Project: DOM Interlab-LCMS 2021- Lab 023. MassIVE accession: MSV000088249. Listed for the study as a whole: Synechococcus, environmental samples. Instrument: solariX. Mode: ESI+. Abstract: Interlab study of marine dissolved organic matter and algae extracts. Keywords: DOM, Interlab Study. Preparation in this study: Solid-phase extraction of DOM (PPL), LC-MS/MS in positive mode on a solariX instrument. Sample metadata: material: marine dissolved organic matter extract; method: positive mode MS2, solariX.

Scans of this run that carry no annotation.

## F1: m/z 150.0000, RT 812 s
150.0835, 1000.

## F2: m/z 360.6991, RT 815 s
185.0820, 291 / 215.1808, 123 / 217.1964, 117 / 233.1914, 144 / 235.2071, 205 / 261.1865, 84 / 265.2178, 1000 / 266.2212, 190 / 267.2335, 122 / 279.1972, 341 / 297.2079, 125 / 311.2236, 532 / 312.2269, 115 / 343.2500, 135.

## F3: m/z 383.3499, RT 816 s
217.1964, 153 / 235.2071, 72 / 271.1556, 72 / 279.1972, 93 / 280.2006, 77 / 297.2078, 152 / 361.2372, 359 / 362.2405, 58 / 374.2923, 63 / 376.2716, 62 / 381.2067, 53 / 381.2271, 1000 / 381.2631, 102 / 381.2998, 113.

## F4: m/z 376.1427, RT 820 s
157.0869, 935 / 175.0975, 665 / 185.1547, 685 / 189.1133, 962 / 203.1290, 660 / 231.1604, 599 / 309.2079, 698 / 325.2393, 853 / 327.2550, 781 / 335.2212, 853 / 335.2812, 1000 / 341.2343, 579 / 343.2499, 792 / 345.2293, 833.

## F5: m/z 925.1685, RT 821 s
189.1133, 174 / 343.2501, 197 / 355.0720, 543 / 371.1035, 604 / 372.1023, 150 / 429.0912, 1000 / 430.0898, 259 / 445.1227, 523 / 519.1418, 200 / 889.2377, 851 / 890.2385, 785 / 891.2363, 606 / 892.2361, 352 / 893.2353, 156.

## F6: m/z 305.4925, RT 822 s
151.0974, 1000 / 159.1178, 50 / 161.0971, 179 / 213.1650, 52 / 227.1807, 69 / 229.2177, 88 / 237.1652, 101 / 245.1914, 120 / 255.1759, 203 / 273.1866, 864 / 274.1899, 167 / 275.2022, 89 / 291.2548, 435 / 303.1946, 66.

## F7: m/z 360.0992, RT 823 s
251.2021, 42 / 261.1865, 70 / 277.1815, 45 / 277.2179, 116 / 279.1971, 1000 / 280.2005, 191 / 291.2336, 50 / 297.2078, 975 / 298.2112, 191 / 309.2443, 175 / 310.2477, 43 / 311.2235, 662 / 312.2269, 108 / 358.2666, 618.

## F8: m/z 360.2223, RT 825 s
261.1865, 69 / 277.2179, 56 / 279.1972, 932 / 280.2006, 182 / 297.2078, 1000 / 298.2112, 198 / 309.2443, 73 / 311.2236, 652 / 312.2269, 138 / 313.2367, 116 / 349.2370, 46 / 352.3080, 163 / 358.2667, 100.

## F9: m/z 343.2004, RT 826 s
251.2020, 87 / 261.1865, 159 / 275.2022, 77 / 277.2179, 438 / 278.2211, 78 / 279.1971, 1000 / 280.2005, 200 / 295.2285, 394 / 296.2318, 73 / 297.2078, 402 / 298.2111, 72 / 309.2443, 280 / 311.1661, 93 / 313.2364, 77.

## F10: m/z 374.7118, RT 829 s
217.1447, 56 / 247.2071, 50 / 249.2228, 47 / 275.2022, 106 / 279.2336, 442 / 280.2369, 84 / 293.2129, 491 / 294.2162, 96 / 307.2286, 72 / 311.2235, 44 / 325.2393, 1000 / 326.2426, 224 / 357.2657, 95.

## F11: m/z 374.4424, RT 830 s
217.1448, 43 / 229.1965, 49 / 247.2072, 96 / 249.2228, 90 / 275.2022, 101 / 279.2336, 752 / 280.2369, 138 / 281.2492, 95 / 293.2129, 502 / 294.2163, 94 / 307.2287, 78 / 325.2393, 1000 / 326.2427, 229 / 357.2657, 128.

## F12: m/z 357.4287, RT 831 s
229.1964, 118 / 231.2121, 66 / 247.2071, 96 / 249.2228, 61 / 275.2023, 175 / 277.2179, 67 / 279.1971, 82 / 279.2336, 1000 / 293.2129, 193 / 294.2163, 151 / 297.2078, 126 / 309.2443, 109 / 311.2235, 123 / 325.2393, 678.

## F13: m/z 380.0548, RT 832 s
190.1259, 118 / 229.1448, 124 / 229.1965, 65 / 247.2073, 68 / 249.2229, 79 / 275.2022, 97 / 277.2178, 50 / 279.1972, 45 / 279.2336, 1000 / 281.2491, 76 / 294.2162, 62 / 359.2213, 68 / 378.2352, 83 / 378.2713, 74.

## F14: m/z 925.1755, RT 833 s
279.2336, 479 / 308.0949, 134 / 355.0720, 510 / 371.1035, 546 / 379.2477, 1000 / 381.2271, 347 / 429.0912, 938 / 430.0901, 241 / 445.1226, 436 / 519.1413, 187 / 889.2377, 812 / 890.2383, 604 / 891.2365, 574 / 892.2365, 293.

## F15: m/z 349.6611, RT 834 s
174.1288, 270 / 176.9698, 235 / 301.2179, 233 / 317.2131, 217 / 319.2290, 224 / 347.2212, 1000.

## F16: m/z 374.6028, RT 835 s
203.1290, 185 / 213.1862, 137 / 217.1964, 123 / 229.1964, 149 / 241.1813, 138 / 247.2071, 254 / 279.2336, 1000 / 280.2369, 201 / 293.2130, 173 / 307.2286, 132 / 311.2236, 138 / 325.2393, 436 / 357.2657, 128 / 361.2802, 151.

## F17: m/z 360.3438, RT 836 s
174.1288, 64 / 279.1972, 394 / 280.2005, 72 / 297.2078, 1000 / 298.2112, 182 / 305.1667, 111 / 311.2235, 395 / 312.2269, 88.

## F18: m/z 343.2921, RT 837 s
223.2070, 52 / 225.1651, 46 / 251.2021, 97 / 261.1865, 203 / 277.2179, 189 / 279.1971, 726 / 280.2005, 131 / 291.2337, 44 / 295.2285, 67 / 297.2078, 1000 / 298.2112, 206 / 309.2442, 113 / 311.2234, 47 / 341.2318, 47.

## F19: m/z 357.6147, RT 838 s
229.1965, 55 / 247.2071, 50 / 261.1865, 68 / 275.2022, 78 / 277.2178, 53 / 279.1971, 350 / 279.2335, 85 / 291.2336, 45 / 293.2129, 91 / 297.2078, 1000 / 307.2285, 42 / 309.2443, 64 / 311.2235, 434.

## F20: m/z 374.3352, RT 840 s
189.1133, 100 / 203.1290, 115 / 229.1965, 118 / 247.2072, 168 / 249.2228, 167 / 275.2023, 122 / 279.2336, 1000 / 280.2369, 178 / 281.2492, 111 / 293.2129, 502 / 311.2236, 234 / 325.2393, 802 / 326.2427, 186 / 357.2658, 109.

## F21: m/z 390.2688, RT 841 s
171.1026, 214 / 187.1340, 203 / 189.1133, 578 / 203.1290, 433 / 217.1447, 160 / 231.1605, 218 / 257.1763, 245 / 279.2335, 356 / 311.2235, 124 / 325.2393, 234 / 339.2550, 153 / 359.2450, 369 / 373.2607, 125 / 374.2924, 1000.

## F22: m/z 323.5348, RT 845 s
153.0919, 88 / 179.1078, 49 / 193.1235, 1000 / 194.1268, 122 / 203.1290, 93 / 245.1915, 129 / 273.1866, 68 / 291.1972, 613 / 292.2006, 132 / 293.2129, 84.

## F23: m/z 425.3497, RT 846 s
179.1078, 53 / 193.1235, 724 / 194.1268, 194 / 203.1290, 105 / 245.1915, 204 / 291.1973, 1000 / 323.2237, 98 / 337.2370, 143 / 341.2707, 43 / 346.2090, 67 / 361.2365, 51 / 405.2095, 50 / 423.2741, 139 / 423.3103, 43.

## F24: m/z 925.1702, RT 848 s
193.1235, 514 / 308.0948, 140 / 355.0720, 576 / 371.1035, 519 / 429.0912, 1000 / 430.0898, 193 / 431.0881, 138 / 445.1225, 523 / 503.1106, 140 / 519.1417, 204 / 889.2376, 806 / 890.2383, 681 / 891.2365, 672 / 892.2366, 311.

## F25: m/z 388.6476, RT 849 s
171.1390, 441 / 193.1235, 217 / 213.1862, 371 / 293.2493, 979 / 307.2286, 311 / 309.2079, 391 / 321.2443, 278 / 323.2236, 412 / 323.2599, 227 / 339.2550, 1000 / 340.2583, 219 / 341.2343, 334 / 359.2449, 497 / 373.2607, 200.

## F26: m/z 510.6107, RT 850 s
313.2756, 937 / 314.2790, 187 / 331.2863, 1000 / 332.2897, 219 / 357.2657, 90 / 388.3082, 123 / 393.2635, 44.

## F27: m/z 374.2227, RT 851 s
275.2022, 115 / 291.2336, 70 / 293.2129, 760 / 294.2162, 157 / 311.2235, 1000 / 312.2269, 186 / 323.2600, 92 / 325.2393, 777 / 326.2426, 183 / 355.2289, 66 / 357.2657, 317 / 363.2526, 168 / 371.2815, 61 / 372.2823, 85.

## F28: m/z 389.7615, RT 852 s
261.2229, 42 / 271.2073, 50 / 289.2179, 122 / 293.2493, 224 / 294.2526, 48 / 307.2286, 402 / 308.2319, 94 / 321.2443, 66 / 325.2394, 87 / 339.2550, 1000 / 340.2583, 254 / 341.2343, 66 / 371.2814, 102.

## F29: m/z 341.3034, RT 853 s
197.1548, 159 / 211.0977, 160 / 245.2278, 192 / 263.2384, 472 / 291.2336, 831 / 292.2370, 151 / 293.2128, 306 / 293.2492, 503 / 305.2104, 151 / 307.2287, 198 / 309.2443, 255 / 323.2599, 137 / 339.2553, 1000 / 339.2607, 140.

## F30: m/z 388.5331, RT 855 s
197.1548, 76 / 261.2229, 133 / 263.2385, 151 / 289.2179, 112 / 293.2493, 1000 / 294.2526, 203 / 295.2650, 149 / 307.2286, 471 / 308.2320, 98 / 321.2444, 81 / 339.2551, 982 / 340.2584, 214 / 371.2815, 162 / 386.2981, 115.

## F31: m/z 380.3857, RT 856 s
177.1132, 47 / 195.1239, 1000 / 196.1272, 108 / 263.2385, 91 / 294.2526, 50 / 339.2551, 60 / 340.2585, 72 / 363.3126, 92.

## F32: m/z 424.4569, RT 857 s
177.1132, 49 / 195.1239, 696 / 196.1273, 47 / 239.1504, 1000 / 240.1537, 107 / 263.2385, 42 / 380.2511, 48 / 407.3390, 126 / 408.3427, 41 / 422.2614, 43.

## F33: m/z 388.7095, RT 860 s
197.1184, 200 / 197.1548, 192 / 203.1290, 316 / 261.2229, 271 / 263.2385, 202 / 293.2493, 1000 / 307.2287, 263 / 325.2393, 226 / 339.2550, 603 / 366.3236, 271 / 371.2815, 274 / 380.3394, 848 / 385.2949, 395 / 386.2981, 198.

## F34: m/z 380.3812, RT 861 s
177.1132, 48 / 195.1239, 1000 / 196.1272, 111 / 261.2229, 44 / 363.3127, 107.

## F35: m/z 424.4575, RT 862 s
177.1132, 56 / 195.1239, 54 / 196.1272, 72 / 239.1504, 1000 / 240.1537, 113 / 407.3391, 190 / 408.3421, 42 / 422.2981, 58.

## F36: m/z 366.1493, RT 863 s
176.9698, 48 / 177.1132, 209 / 189.1132, 44 / 195.1239, 819 / 196.1272, 83 / 243.2333, 104 / 309.2054, 64 / 349.2969, 1000 / 350.3003, 211 / 364.2557, 124.

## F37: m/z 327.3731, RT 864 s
195.1239, 1000 / 259.2070, 227 / 265.2177, 247 / 277.2179, 689 / 278.2213, 197 / 279.2337, 244 / 293.2129, 371 / 295.2289, 180 / 313.2395, 221.

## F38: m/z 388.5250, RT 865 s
261.2228, 146 / 263.2386, 185 / 289.2179, 114 / 293.2493, 1000 / 294.2527, 186 / 295.2650, 110 / 307.2286, 487 / 308.2320, 104 / 325.2393, 225 / 339.2550, 895 / 340.2584, 220 / 341.2343, 91 / 371.2814, 161 / 374.2924, 124.

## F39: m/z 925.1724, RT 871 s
308.0948, 149 / 355.0720, 558 / 356.0712, 151 / 371.1035, 562 / 429.0912, 1000 / 430.0899, 276 / 431.0879, 165 / 445.1227, 493 / 519.1421, 226 / 889.2379, 939 / 890.2385, 817 / 891.2362, 685 / 892.2361, 357 / 893.2353, 154.

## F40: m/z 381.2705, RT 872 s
176.9697, 249 / 379.2305, 241 / 379.2477, 943 / 379.2841, 1000.

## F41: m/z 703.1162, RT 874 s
170.8365, 90 / 494.4959, 61 / 512.5065, 1000 / 513.5099, 327 / 514.4492, 54 / 514.5139, 48 / 528.5015, 140 / 529.5049, 50 / 684.5447, 56.

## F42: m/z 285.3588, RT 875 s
151.1490, 109 / 153.1283, 104 / 161.1335, 299 / 165.1284, 199 / 175.1492, 191 / 179.1441, 168 / 193.1962, 99 / 207.2120, 160 / 217.1964, 1000 / 218.1998, 157 / 235.2071, 391 / 253.2177, 262 / 271.2284, 878 / 272.2318, 168.

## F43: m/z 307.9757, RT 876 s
149.1334, 175 / 151.1127, 373 / 161.1335, 323 / 163.1127, 198 / 171.1179, 176 / 175.1492, 231 / 179.1441, 953 / 185.1336, 186 / 241.1965, 383 / 259.2072, 324 / 271.2284, 647 / 275.2022, 189 / 277.2179, 1000 / 278.2213, 186.

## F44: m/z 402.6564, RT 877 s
277.2178, 82 / 303.2337, 119 / 307.2650, 424 / 308.2296, 88 / 308.2683, 86 / 309.2444, 83 / 321.2443, 386 / 325.2757, 81 / 335.2601, 119 / 337.2757, 143 / 339.2550, 79 / 353.2707, 1000 / 354.2740, 235 / 385.2971, 154.

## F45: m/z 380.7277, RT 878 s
151.1127, 256 / 176.9699, 326 / 308.2296, 1000 / 319.2625, 696 / 353.2706, 993 / 363.3129, 348 / 378.2715, 267.

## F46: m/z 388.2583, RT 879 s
176.0928, 41 / 245.2278, 62 / 263.2385, 109 / 289.2179, 71 / 305.2492, 64 / 307.2286, 787 / 308.2319, 162 / 325.2393, 1000 / 326.2426, 215 / 327.2913, 69 / 337.2757, 122 / 339.2550, 750 / 340.2583, 145 / 379.2841, 158.

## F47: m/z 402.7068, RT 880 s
201.1497, 136 / 285.2442, 78 / 297.2806, 60 / 303.2337, 125 / 307.2262, 79 / 307.2650, 151 / 321.2444, 472 / 322.2477, 104 / 335.2601, 58 / 339.2550, 51 / 353.2708, 1000 / 354.2741, 265 / 355.2501, 52 / 385.2971, 121.

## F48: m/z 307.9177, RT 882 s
149.1334, 86 / 153.0919, 84 / 161.1335, 152 / 163.1491, 71 / 171.1178, 70 / 173.1335, 72 / 175.1492, 74 / 185.1336, 89 / 203.1290, 189 / 231.2121, 72 / 241.1965, 178 / 259.2072, 121 / 277.2179, 1000 / 278.2212, 164.

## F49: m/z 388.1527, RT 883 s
161.1335, 131 / 185.1336, 70 / 277.2179, 1000 / 278.2213, 158 / 305.2494, 83 / 307.2289, 64 / 325.2393, 130 / 337.2757, 104 / 339.2550, 107.

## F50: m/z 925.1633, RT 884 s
277.2179, 195 / 278.2212, 190 / 308.0947, 144 / 355.0720, 560 / 371.1035, 614 / 429.0912, 1000 / 430.0901, 213 / 445.1226, 442 / 519.1414, 185 / 889.2379, 742 / 890.2386, 675 / 891.2366, 619 / 892.2361, 309 / 893.2349, 154.

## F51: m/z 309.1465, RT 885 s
149.1334, 129 / 153.0919, 112 / 161.1335, 209 / 163.1491, 96 / 173.1335, 107 / 175.1492, 113 / 185.1336, 129 / 203.1290, 258 / 241.1965, 205 / 259.2072, 139 / 277.2179, 1000 / 278.2213, 198 / 285.2442, 134 / 307.2262, 542.

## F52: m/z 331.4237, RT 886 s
175.1491, 365 / 176.9698, 355 / 185.1336, 717 / 278.2213, 1000 / 307.2263, 702 / 310.2477, 701 / 325.2395, 305 / 329.2105, 293.

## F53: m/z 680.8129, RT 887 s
161.1245, 89 / 245.1398, 307 / 313.2756, 222 / 314.2791, 49 / 483.3707, 1000 / 484.3741, 306 / 485.3773, 44 / 501.3813, 172 / 502.3848, 53 / 663.4572, 174 / 664.4609, 91.

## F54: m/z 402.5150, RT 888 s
211.1705, 245 / 225.1862, 104 / 275.2386, 216 / 277.2543, 153 / 303.2336, 136 / 307.2650, 1000 / 308.2682, 208 / 309.2806, 126 / 321.2443, 325 / 335.2600, 132 / 339.2551, 278 / 353.2707, 657 / 354.2740, 185 / 385.2971, 146.

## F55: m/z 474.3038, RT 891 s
189.0953, 190 / 277.1482, 1000 / 278.1516, 146 / 309.1386, 70.

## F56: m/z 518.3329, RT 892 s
176.9698, 55 / 189.0953, 155 / 233.1217, 82 / 265.1122, 131 / 277.1483, 68 / 309.1386, 134 / 321.1747, 1000 / 322.1780, 140 / 327.2549, 88 / 355.2864, 134 / 483.2653, 111 / 499.3659, 52.

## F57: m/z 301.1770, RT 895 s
191.1806, 422 / 192.1839, 86 / 201.1650, 352 / 209.1913, 426 / 210.1946, 67 / 219.1757, 104 / 237.1863, 124 / 241.2177, 106 / 255.1970, 69 / 269.2127, 181 / 287.2234, 1000 / 288.2268, 188 / 298.3486, 129 / 299.3519, 167.

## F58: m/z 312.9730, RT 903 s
179.0925, 260 / 183.1390, 271 / 243.2122, 279 / 261.2229, 290 / 279.2335, 1000 / 311.2212, 424 / 311.2574, 819.

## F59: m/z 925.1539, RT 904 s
308.0948, 144 / 355.0720, 513 / 371.1034, 562 / 372.1026, 146 / 429.0912, 1000 / 430.0899, 224 / 431.0879, 167 / 445.1226, 457 / 519.1418, 196 / 889.2378, 793 / 890.2385, 609 / 891.2366, 534 / 892.2358, 302 / 893.2346, 129.

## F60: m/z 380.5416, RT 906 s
177.1132, 56 / 195.1239, 219 / 257.2491, 55 / 341.2684, 1000 / 342.2717, 115 / 363.3126, 692 / 364.3160, 172.

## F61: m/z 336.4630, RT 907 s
151.0974, 1000 / 152.1008, 52 / 177.1132, 104 / 195.1239, 549 / 257.2491, 149 / 303.2337, 83 / 319.2862, 559 / 320.2895, 124 / 334.2453, 51.

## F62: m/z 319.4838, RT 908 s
151.0974, 1000 / 152.1007, 110 / 176.9697, 116 / 177.1132, 245 / 195.1239, 372 / 257.2491, 270.

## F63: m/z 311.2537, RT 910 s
153.1283, 104 / 161.1335, 85 / 169.1233, 640 / 179.1441, 81 / 208.1700, 84 / 231.2121, 134 / 233.2277, 96 / 243.2122, 149 / 259.2072, 133 / 261.2229, 288 / 279.2336, 1000 / 280.2369, 244 / 309.2445, 151 / 311.2573, 105.

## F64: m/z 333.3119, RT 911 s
151.0974, 296 / 176.9697, 210 / 215.1806, 245 / 231.2120, 292 / 233.1913, 258 / 251.2020, 297 / 265.2177, 659 / 279.2333, 201 / 301.2390, 238 / 303.2337, 484 / 309.2445, 271 / 331.2263, 1000.

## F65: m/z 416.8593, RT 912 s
279.2336, 65 / 317.2493, 107 / 321.2806, 162 / 333.2420, 336 / 335.2600, 457 / 336.2634, 115 / 349.2759, 57 / 351.2916, 49 / 353.2707, 51 / 367.2864, 1000 / 368.2898, 247 / 369.2656, 104 / 399.3127, 121 / 415.0450, 122.

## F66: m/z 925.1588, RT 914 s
308.0949, 148 / 355.0720, 500 / 371.1035, 611 / 372.1026, 137 / 429.0912, 1000 / 430.0899, 248 / 431.0879, 168 / 445.1226, 561 / 446.1213, 119 / 519.1418, 170 / 889.2374, 487 / 890.2382, 430 / 891.2363, 356 / 892.2361, 206.

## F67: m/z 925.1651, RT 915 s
308.0949, 149 / 355.0721, 530 / 371.1034, 637 / 372.1024, 140 / 429.0912, 1000 / 430.0900, 264 / 431.0880, 182 / 445.1227, 558 / 446.1214, 130 / 519.1419, 178 / 889.2374, 494 / 890.2385, 461 / 891.2365, 385 / 892.2363, 221.

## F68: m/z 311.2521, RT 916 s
153.1283, 137 / 159.1178, 83 / 161.1334, 89 / 173.1335, 124 / 183.1391, 157 / 219.2121, 127 / 231.2121, 129 / 233.2278, 137 / 243.2122, 249 / 261.2229, 393 / 262.2262, 90 / 279.2335, 1000 / 280.2369, 217 / 311.2567, 139.

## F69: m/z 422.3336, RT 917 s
153.1283, 88 / 215.1291, 248 / 217.1964, 381 / 219.2122, 87 / 235.2070, 644 / 236.2104, 127 / 267.2335, 914 / 268.2369, 160 / 279.2336, 1000 / 280.2369, 137 / 361.3097, 144 / 367.2841, 197 / 373.2430, 552 / 407.3394, 125.

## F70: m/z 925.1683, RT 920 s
308.0949, 154 / 333.2421, 217 / 355.0721, 572 / 371.1034, 632 / 372.1025, 143 / 429.0912, 1000 / 430.0900, 239 / 431.0880, 166 / 445.1227, 598 / 519.1420, 182 / 889.2375, 471 / 890.2383, 421 / 891.2363, 356 / 892.2358, 180.

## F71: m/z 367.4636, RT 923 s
176.9698, 308 / 319.2650, 499 / 333.2447, 348 / 365.1876, 1000 / 365.2681, 529.

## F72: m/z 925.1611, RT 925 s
308.0950, 163 / 355.0721, 614 / 371.1035, 635 / 372.1025, 140 / 429.0912, 1000 / 430.0900, 240 / 431.0881, 173 / 445.1227, 635 / 446.1215, 142 / 519.1419, 189 / 889.2375, 350 / 890.2383, 307 / 891.2367, 260 / 892.2363, 136.

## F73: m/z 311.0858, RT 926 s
149.1334, 209 / 151.1490, 158 / 161.1334, 219 / 163.1491, 207 / 167.1440, 172 / 175.1492, 175 / 177.1649, 152 / 233.2278, 1000 / 234.2312, 181 / 243.2122, 424 / 261.2228, 390 / 273.2593, 158 / 279.2335, 469 / 308.0950, 629.

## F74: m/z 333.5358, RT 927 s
176.9699, 371 / 253.1788, 337 / 261.2229, 490 / 279.2336, 1000.

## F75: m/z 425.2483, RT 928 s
176.9698, 197 / 422.9977, 373 / 423.2741, 1000 / 423.3105, 835.

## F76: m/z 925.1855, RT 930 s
308.0950, 155 / 355.0720, 555 / 371.1035, 647 / 372.1026, 136 / 429.0912, 1000 / 430.0900, 242 / 431.0880, 162 / 445.1228, 609 / 446.1215, 135 / 519.1419, 185 / 889.2381, 324 / 890.2388, 306 / 891.2371, 261 / 892.2367, 135.

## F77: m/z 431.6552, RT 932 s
171.1026, 499 / 189.1133, 1000 / 233.1217, 324 / 273.2076, 331 / 299.2234, 326 / 308.7605, 563 / 335.2964, 393 / 349.2759, 313 / 351.2550, 341 / 363.2915, 367 / 371.1035, 593 / 381.3022, 830 / 415.3078, 280 / 429.2636, 304.

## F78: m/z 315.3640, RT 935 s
149.1334, 62 / 205.1963, 417 / 206.1997, 68 / 215.1807, 207 / 223.2070, 365 / 224.2104, 59 / 233.1914, 91 / 251.2021, 156 / 255.2334, 120 / 269.2126, 43 / 283.2284, 129 / 301.2391, 1000 / 302.2425, 188 / 313.2368, 53.

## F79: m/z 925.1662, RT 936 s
308.0950, 159 / 355.0720, 591 / 371.1035, 656 / 372.1025, 135 / 429.0912, 1000 / 430.0900, 241 / 431.0880, 161 / 445.1227, 577 / 446.1216, 135 / 519.1418, 184 / 889.2380, 420 / 890.2390, 382 / 891.2371, 320 / 892.2368, 168.

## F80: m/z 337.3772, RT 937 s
176.9699, 348 / 223.0649, 353 / 281.0530, 280 / 297.0837, 557 / 299.0634, 282 / 308.7613, 433 / 335.2576, 1000.

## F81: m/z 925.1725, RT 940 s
308.0950, 162 / 355.0720, 634 / 356.0713, 134 / 371.1035, 692 / 372.1026, 165 / 429.0911, 1000 / 430.0900, 255 / 431.0880, 170 / 445.1228, 619 / 519.1420, 201 / 889.2384, 572 / 890.2391, 510 / 891.2375, 424 / 892.2372, 229.

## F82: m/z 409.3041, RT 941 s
176.9697, 203 / 223.0651, 175 / 281.0528, 161 / 309.0947, 244 / 341.0203, 247 / 355.0720, 224 / 372.1031, 1000 / 373.0827, 569 / 389.1139, 258 / 407.2791, 560 / 407.3156, 349.

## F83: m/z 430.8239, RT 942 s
176.9698, 61 / 233.1218, 113 / 335.2966, 128 / 349.2758, 93 / 363.2917, 93 / 381.3022, 404 / 382.3055, 126 / 409.2950, 1000 / 410.2982, 75 / 413.3286, 130 / 429.0914, 599.

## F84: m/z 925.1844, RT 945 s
308.0950, 161 / 355.0720, 624 / 356.0714, 145 / 371.1035, 698 / 372.1026, 162 / 429.0912, 1000 / 430.0900, 243 / 431.0880, 172 / 445.1228, 613 / 519.1419, 206 / 889.2384, 599 / 890.2391, 550 / 891.2375, 455 / 892.2372, 248.

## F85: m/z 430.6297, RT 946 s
184.8573, 247 / 231.0714, 164 / 233.1218, 119 / 308.0949, 1000 / 308.7600, 312 / 308.7643, 131 / 335.2963, 158 / 349.2758, 358 / 365.3071, 178 / 381.3022, 931 / 382.3054, 249 / 389.1141, 101 / 397.3335, 126 / 413.3285, 182.

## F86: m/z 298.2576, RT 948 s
149.1334, 461 / 149.1745, 316 / 163.1491, 481 / 176.9697, 233 / 177.1649, 398 / 247.2435, 1000 / 265.2542, 751 / 266.2574, 290.

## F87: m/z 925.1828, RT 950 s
308.0950, 170 / 355.0720, 650 / 356.0714, 148 / 371.1035, 712 / 372.1026, 161 / 429.0912, 1000 / 430.0900, 247 / 431.0880, 171 / 445.1228, 639 / 519.1420, 210 / 889.2384, 647 / 890.2392, 580 / 891.2374, 486 / 892.2373, 259.

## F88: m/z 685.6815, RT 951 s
184.8573, 240 / 228.8086, 69 / 231.0716, 133 / 308.0949, 1000 / 341.0202, 72 / 355.0721, 81 / 371.1033, 98 / 372.1032, 73 / 373.1003, 251 / 429.0912, 100 / 430.0905, 80 / 445.1222, 74 / 462.1416, 371 / 519.1420, 441.

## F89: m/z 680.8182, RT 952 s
176.9698, 90 / 245.1397, 303 / 313.2755, 473 / 314.2790, 117 / 373.1004, 187 / 483.3708, 1000 / 484.3741, 262 / 501.3815, 559 / 502.3839, 126 / 663.4572, 758 / 664.4608, 329 / 665.4650, 91.

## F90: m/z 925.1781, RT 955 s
308.0950, 161 / 355.0720, 624 / 356.0714, 135 / 371.1035, 679 / 372.1026, 165 / 429.0911, 1000 / 430.0900, 247 / 431.0880, 165 / 445.1228, 608 / 519.1419, 198 / 889.2384, 553 / 890.2391, 508 / 891.2374, 436 / 892.2370, 223.

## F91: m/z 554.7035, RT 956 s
223.0650, 59 / 308.0949, 68 / 355.0720, 132 / 371.1035, 1000 / 372.1027, 150 / 372.1073, 101 / 373.0826, 58 / 373.1002, 90 / 429.0828, 80 / 429.0915, 529 / 503.1105, 41.
